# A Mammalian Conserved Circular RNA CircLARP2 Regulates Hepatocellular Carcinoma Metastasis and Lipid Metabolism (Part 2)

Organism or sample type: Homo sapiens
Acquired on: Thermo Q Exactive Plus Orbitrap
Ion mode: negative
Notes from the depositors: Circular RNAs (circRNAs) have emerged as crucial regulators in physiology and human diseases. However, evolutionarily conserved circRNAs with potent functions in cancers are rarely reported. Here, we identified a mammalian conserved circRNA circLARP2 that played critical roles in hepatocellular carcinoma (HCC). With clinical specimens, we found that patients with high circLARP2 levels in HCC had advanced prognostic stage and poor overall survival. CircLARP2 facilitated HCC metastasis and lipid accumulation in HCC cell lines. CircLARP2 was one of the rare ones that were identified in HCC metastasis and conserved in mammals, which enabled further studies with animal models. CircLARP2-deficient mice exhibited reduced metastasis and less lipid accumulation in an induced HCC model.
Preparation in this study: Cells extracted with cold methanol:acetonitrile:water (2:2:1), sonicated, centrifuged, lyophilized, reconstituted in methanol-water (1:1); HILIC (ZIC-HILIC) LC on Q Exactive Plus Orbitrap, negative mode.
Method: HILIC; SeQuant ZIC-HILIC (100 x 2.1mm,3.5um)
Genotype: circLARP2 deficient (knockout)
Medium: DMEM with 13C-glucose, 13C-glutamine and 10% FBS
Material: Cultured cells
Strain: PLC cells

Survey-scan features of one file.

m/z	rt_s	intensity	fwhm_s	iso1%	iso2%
312.909	269	1.7e6	109	-	-
284.877	273	2.2e6	104	23	-
222.841	273	2.1e6	114	-	-
293.212	275	1.2e6	2	22	-
174.956	275	2.2e6	274	-	-
396.891	276	2.4e6	90	-	-
328.904	276	2.0e6	118	7	39
260.916	276	1.1e6	122	5	-
192.929	276	2.2e6	158	-	-
255.233	277	1.2e6	2	20	5
297.243	278	3.0e6	2	19	-
541.325	281	4.4e6	2	26	8
538.315	281	2.9e6	2	30	13
551.359	281	9.5e5	2	40	-
515.309	281	1.5e6	2	26	13
525.343	281	1.3e6	2	22	-
523.336	281	1.3e6	2	45	-
265.148	283	5.7e6	8	13	-
295.228	283	1.0e6	2	19	-
450.263	285	2.4e6	2	28	12
453.273	285	1.4e6	2	26	14
311.202	286	9.7e6	2	23	3
297.153	286	9.5e5	13	17	-
297.243	289	4.6e6	3	20	2
524.278	289	2.4e6	2	37	13
295.228	289	2.1e6	3	22	-
527.288	289	1.3e6	2	34	13
541.325	290	5.1e6	2	26	8
538.315	290	2.9e6	2	31	14
551.359	290	1.1e6	2	42	-
549.352	290	9.6e5	2	-	-
588.331	290	1.9e6	2	32	13
591.341	290	1.6e6	2	30	6
347.171	291	5.0e6	2	18	7
301.166	291	1.9e6	2	12	7
450.263	294	3.3e6	2	27	11
567.341	294	2.3e6	2	25	5
453.273	294	1.9e6	2	32	12
564.331	294	1.8e6	2	32	16
500.278	294	9.9e6	2	32	13
503.288	295	4.8e6	2	30	13
568.266	295	1.7e6	2	29	14
524.278	296	2.0e6	3	43	20
527.288	296	1.0e6	2	37	19
295.228	296	9.8e5	3	18	-
356.187	298	3.2e6	2	24	4
476.278	298	1.4e6	2	28	11
299.259	300	1.8e6	2	19	-
500.278	301	1.2e7	2	33	15
503.288	301	4.9e6	2	35	17
568.266	301	1.9e6	2	32	13
567.341	303	1.1e6	2	30	9
529.325	304	1.2e6	2	32	15
476.278	307	1.5e6	2	39	19
479.288	307	9.5e5	2	29	15
555.341	312	1.0e6	2	24	10
198.931	315	2.1e6	89	-	-
384.935	315	1.8e6	74	-	-
311.169	316	4.0e6	15	18	5
356.187	317	3.6e6	2	23	3
543.341	318	4.5e6	3	26	11
540.331	318	4.1e6	3	30	12
553.374	318	3.2e6	3	42	-
551.367	318	2.4e6	3	-	-
555.381	318	2.4e6	3	33	-
552.371	318	1.8e6	2	-	-
550.364	318	1.7e6	3	-	-
297.243	318	1.6e6	3	19	-
549.361	318	1.5e6	3	-	-
557.387	318	1.2e6	3	14	25
548.357	318	1.2e6	3	-	-
353.200	319	1.3e6	8	-	-
452.923	320	1.5e6	35	9	4
248.960	320	5.0e6	77	-	-
316.948	320	3.6e6	74	6	-
180.973	320	1.9e6	81	-	-
520.910	321	1.1e6	7	13	-
472.437	322	9.8e5	2	42	-
452.278	323	2.3e6	3	30	15
455.288	323	1.3e6	3	36	20
397.226	325	1.3e6	7	-	-
569.356	325	1.4e7	3	28	16
566.346	325	1.1e7	3	32	19
579.390	325	1.3e6	2	59	-
581.396	325	1.3e6	3	42	-
577.383	325	1.0e6	2	-	-
637.344	326	1.9e6	2	30	16
634.334	326	1.6e6	2	34	22
465.300	328	3.0e6	2	33	5
621.361	328	1.4e6	3	43	-
619.355	328	1.2e6	3	-	-
543.341	328	2.0e7	3	29	11
540.331	328	1.7e7	3	29	12
553.374	328	1.3e7	3	42	-
555.380	328	1.1e7	3	25	-
551.367	328	1.1e7	3	-	-
552.371	328	7.6e6	3	-	-
550.364	328	7.2e6	3	-	-
549.361	328	6.8e6	3	-	-
557.387	328	5.5e6	3	14	22
548.357	328	4.9e6	3	-	-
546.351	328	2.8e6	3	-	-
611.328	328	2.3e6	3	30	14
483.320	328	1.4e6	3	27	12
480.310	328	1.1e6	3	-	-
547.354	329	3.0e6	3	-	-
608.318	329	1.9e6	3	34	15
623.368	329	1.2e6	3	-	-
478.294	330	6.1e6	3	29	17
481.304	330	3.4e6	3	28	21
546.281	331	1.0e6	2	28	18
465.321	333	4.0e6	2	47	-
523.275	333	1.2e6	3	38	24
452.278	333	1.5e7	2	33	15
455.288	333	7.4e6	2	33	18
463.315	333	3.5e6	3	-	-
467.328	333	3.2e6	2	27	-
464.318	333	2.5e6	2	-	-
462.312	333	2.4e6	2	-	-
520.265	333	2.4e6	2	35	19
461.308	333	2.2e6	2	-	-
460.305	333	1.8e6	2	-	-
469.335	333	1.6e6	2	17	24
458.298	333	1.1e6	2	-	-
459.302	333	1.0e6	2	-	-
588.253	333	1.0e6	2	36	18
495.348	333	2.8e6	2	38	8
569.356	335	1.6e7	3	28	19
566.346	335	1.1e7	3	32	19
637.344	335	2.1e6	3	29	19
634.334	335	1.7e6	3	31	19
581.397	335	1.4e6	3	40	-
579.390	335	1.4e6	3	60	-
577.383	335	1.0e6	3	-	-
583.403	335	1.0e6	3	-	-
578.386	335	9.8e5	3	-	-
483.310	340	2.8e6	3	-	-
491.337	340	1.1e6	3	-	-
493.344	340	1.0e6	3	50	-
478.294	341	1.9e7	3	31	18
481.304	341	1.2e7	3	29	-
546.281	341	3.1e6	3	31	18
549.291	341	1.9e6	3	-	-
614.269	341	1.1e6	3	36	21
578.219	341	1.0e6	3	-	-
200.859	342	1.7e6	15	-	-
501.268	343	1.1e6	2	-	-
134.894	343	1.0e6	8	-	-
260.916	344	9.7e5	17	-	-
396.891	344	2.4e6	11	7	39
384.935	344	2.3e6	11	9	-
452.923	344	2.0e6	9	10	4
328.904	344	1.9e6	16	-	-
520.910	344	1.3e6	10	-	-
588.898	344	1.0e6	9	12	-
524.336	346	1.1e7	2	29	6
527.345	346	1.9e6	2	27	8
592.323	346	1.6e6	2	26	6
312.909	347	1.1e6	15	-	-
190.928	348	1.6e6	68	-	-
284.877	349	1.6e6	15	24	7
325.184	349	4.1e6	18	-	-
222.841	349	1.6e6	15	-	-
293.179	351	9.9e5	11	16	-
436.283	352	2.6e7	2	24	6
439.293	352	7.0e6	2	22	10
504.271	352	4.0e6	2	30	7
449.327	352	3.1e6	2	29	-
447.320	352	2.5e6	2	46	-
451.333	352	2.3e6	2	20	-
550.351	352	2.2e6	3	30	7
445.313	352	1.5e6	2	-	-
572.258	352	1.4e6	3	28	9
536.208	352	1.1e6	2	34	15
507.281	352	1.1e6	3	23	8
453.340	352	1.1e6	3	13	25
446.317	352	9.9e5	2	-	-
327.233	353	4.1e6	2	23	4
529.361	353	3.9e6	3	28	10
526.351	353	3.2e6	3	33	13
539.395	353	2.8e6	3	35	-
541.402	353	2.3e6	3	22	-
537.388	353	2.2e6	3	53	-
543.408	353	1.2e6	3	13	24
535.381	353	1.1e6	3	-	-
536.385	353	9.9e5	2	-	-
271.228	354	1.9e6	2	15	-
146.938	355	1.1e6	71	-	-
431.236	356	9.7e5	2	24	29
462.299	358	6.2e6	4	27	9
465.309	358	2.6e6	4	24	-
530.286	358	1.1e6	4	31	9
555.377	358	1.4e6	3	28	19
552.367	359	1.1e6	3	-	-
303.233	362	1.2e7	2	21	3
371.220	362	1.5e6	2	25	3
394.890	365	1.0e6	29	-	-
312.909	369	1.1e6	19	-	-
379.158	371	9.5e5	3	-	-
279.233	371	2.8e6	3	20	-
480.309	372	3.2e6	2	29	22
483.320	372	1.0e6	3	42	-
429.195	373	2.4e6	2	27	-
445.190	373	1.3e6	2	31	-
131.944	373	1.0e6	51	-	-
405.265	376	1.7e6	2	25	-
573.379	377	2.0e6	2	40	22
570.369	377	1.6e6	2	-	-
568.362	377	4.6e6	2	32	-
571.372	377	3.8e6	2	33	-
581.406	377	2.0e6	2	-	-
583.413	377	1.9e6	2	48	-
580.402	377	1.6e6	2	-	-
585.419	377	1.4e6	2	25	-
582.409	377	1.4e6	2	-	-
579.399	377	1.3e6	3	-	-
578.396	377	1.3e6	2	-	-
329.249	382	2.5e6	2	23	8
496.363	382	1.1e6	3	-	-
480.309	383	1.5e7	3	31	24
483.319	383	5.1e6	3	36	-
548.297	383	2.7e6	3	33	26
485.326	383	2.3e6	3	51	29
490.343	383	1.8e6	3	-	-
491.346	383	1.6e6	3	-	-
492.350	383	2.2e6	3	-	-
493.353	383	2.1e6	3	-	-
495.360	383	2.0e6	3	-	-
494.356	383	1.7e6	3	-	-
497.366	383	1.3e6	3	32	-
488.336	383	1.3e6	3	-	-
616.284	383	1.2e6	3	33	27
489.340	383	1.0e6	3	-	-
334.906	390	1.2e6	18	-	-
306.919	390	1.1e6	18	6	-
312.909	390	1.2e6	19	23	-
339.200	391	2.9e6	18	20	2
388.253	391	1.1e6	12	-	-
384.935	392	3.1e6	18	-	-
402.894	392	9.9e5	18	17	-
180.973	392	3.0e6	48	-	-
452.923	392	2.8e6	18	10	-
396.891	392	2.2e6	18	7	39
520.910	392	2.0e6	17	-	-
284.877	392	1.7e6	23	23	-
238.932	392	9.9e5	23	-	-
198.931	393	2.2e6	28	-	-
552.367	395	1.5e6	3	29	-
305.248	396	9.9e5	2	23	16
588.898	397	1.6e6	17	11	-
248.960	398	7.4e6	48	-	-
316.948	398	5.7e6	19	-	-
532.302	401	1.5e6	3	30	9
464.314	401	7.5e6	3	26	7
467.324	401	2.1e6	3	28	-
499.364	401	1.6e6	3	36	6
115.921	402	1.9e7	10	-	-
381.231	402	1.3e6	10	21	-
100.933	403	7.7e7	10	-	-
101.934	403	9.4e6	9	5	-
355.158	403	8.0e6	2	9	4
255.233	403	7.2e6	2	17	2
102.932	403	2.6e6	4	-	-
116.921	403	2.3e6	9	-	-
323.220	403	1.9e6	3	20	-
356.160	403	1.3e6	2	24	4
181.054	403	1.2e6	4	8	4
371.153	403	1.2e6	3	21	-
425.258	403	1.2e6	8	26	-
391.208	403	1.2e6	3	20	-
365.191	403	1.1e6	2	19	-
265.266	403	9.9e5	2	22	-
267.273	403	9.7e5	2	13	-
200.859	404	1.5e6	35	-	-
248.960	405	4.9e6	3	6	-
316.948	405	3.7e6	3	6	2
452.923	405	1.6e6	2	9	3
520.910	405	1.0e6	2	9	-
192.929	405	9.9e5	3	-	-
384.935	406	2.0e6	3	7	3
525.380	406	1.3e6	3	32	6
381.174	407	3.7e6	3	21	9
485.211	407	1.1e6	3	22	10
281.248	408	1.5e7	3	20	8
349.236	408	2.1e6	3	23	10
417.223	408	1.9e6	3	28	10
328.904	413	1.7e6	38	-	-
396.891	414	2.4e6	38	6	38
192.929	414	1.6e6	39	-	-
457.226	421	9.8e5	3	35	-
238.932	435	1.4e6	39	5	-
248.960	444	1.1e7	39	5	-
316.948	444	8.9e6	39	-	-
384.935	444	5.1e6	38	7	-
452.923	444	4.4e6	38	9	4
180.973	444	4.2e6	39	-	-
520.910	444	3.4e6	38	10	-
198.931	444	2.7e6	39	-	-
588.898	444	2.6e6	38	12	-
284.877	444	1.7e6	26	-	-
656.885	444	1.4e6	37	-	-
306.919	444	1.4e6	39	-	-
402.894	444	1.3e6	27	-	-
334.906	446	1.3e6	27	-	-
283.264	449	1.7e7	2	19	5
130.944	449	1.1e7	158	-	-
158.975	449	1.0e7	4	3	3
351.251	449	3.4e6	2	23	6
419.239	449	2.8e6	3	21	7
487.226	449	1.5e6	3	26	8
131.944	449	1.2e6	130	9	-
473.282	449	1.2e6	3	33	6
159.975	449	1.1e6	4	10	-
181.054	449	1.0e6	2	7	6
383.189	450	5.8e6	2	23	6
399.184	450	1.7e6	2	25	7
492.346	452	1.5e6	3	29	4
200.859	452	1.4e6	32	-	-
309.280	452	1.1e6	2	24	-
328.904	455	1.3e6	38	-	-
192.929	455	1.1e6	39	5	44
396.891	456	1.8e6	38	-	-
284.877	462	1.5e6	41	-	-
312.909	463	1.0e6	34	22	-
222.841	467	1.3e6	41	-	-
538.869	467	1.0e6	35	-	-
374.906	471	1.0e6	48	-	-
442.894	471	9.7e5	49	-	-
316.948	475	1.1e7	59	7	-
384.935	475	6.3e6	58	-	-
452.923	475	5.7e6	57	9	-
520.910	475	4.8e6	57	-	-
198.931	475	2.6e6	59	2	-
306.919	475	1.6e6	58	-	-
334.906	475	1.5e6	54	-	-
238.932	475	1.5e6	58	-	-
402.894	475	1.4e6	54	-	-
200.859	475	1.1e6	41	-	-
470.881	475	1.0e6	54	-	-
266.919	475	9.5e5	55	-	-
588.898	477	3.6e6	38	-	-
656.885	477	2.1e6	38	13	-
724.873	478	1.3e6	38	-	-
337.311	491	1.3e6	2	24	26
248.960	495	1.3e7	59	5	-
180.973	495	4.7e6	59	-	-
666.451	499	1.2e6	2	-	-
112.985	508	1.6e7	60	-	-
116.921	508	1.3e6	4	-	-
777.539	514	1.1e6	5	47	20
719.535	516	2.3e6	2	43	14
745.551	518	2.9e6	3	44	14
248.960	523	4.2e6	7	5	2
316.948	523	2.8e6	7	7	2
180.973	523	1.9e6	7	4	1
384.935	523	1.3e6	5	8	3
452.923	523	9.7e5	5	8	3
365.342	526	2.8e6	2	26	22
339.327	527	1.3e6	2	24	13
248.960	530	1.2e6	3	6	2
733.551	532	1.9e6	3	38	12
554.479	532	1.2e6	2	40	11
762.508	534	1.9e6	2	55	-
765.518	534	1.0e6	2	54	33
580.495	534	2.1e6	2	38	14
720.497	538	4.4e6	2	46	16
788.523	538	2.8e6	2	58	37
829.571	538	2.4e6	3	54	22
746.513	538	2.1e6	2	53	18
826.561	538	1.9e6	3	57	22
839.604	538	1.7e6	3	64	91
837.598	538	1.5e6	3	81	-
791.533	538	1.5e6	2	55	37
723.507	538	1.2e6	2	38	14
836.595	538	1.0e6	3	-	-
130.944	539	5.4e6	7	1	3
738.508	539	1.4e6	3	47	26
100.933	539	3.7e7	7	-	-
115.921	539	9.1e6	7	-	-
158.975	539	4.9e6	7	3	3
101.934	539	4.7e6	7	5	-
181.054	539	1.3e6	5	6	-
116.921	539	1.2e6	7	7	3
102.932	539	1.1e6	7	-	-
473.400	540	3.2e6	2	37	6
805.571	540	1.0e6	2	50	40
767.534	543	9.6e5	3	55	35
738.508	544	2.5e6	3	55	25
764.524	544	2.3e6	3	53	26
746.513	546	1.6e6	3	47	14
747.566	548	2.7e6	3	48	14
714.508	549	1.7e6	7	46	24
688.492	549	1.2e6	4	46	22
717.518	549	1.0e6	7	46	-
115.921	552	3.5e6	7	-	-
740.524	552	1.7e6	3	51	25
743.534	552	1.0e6	3	44	30
748.529	555	2.5e6	4	50	19
751.539	555	9.8e5	4	45	33
722.514	557	6.5e6	3	47	15
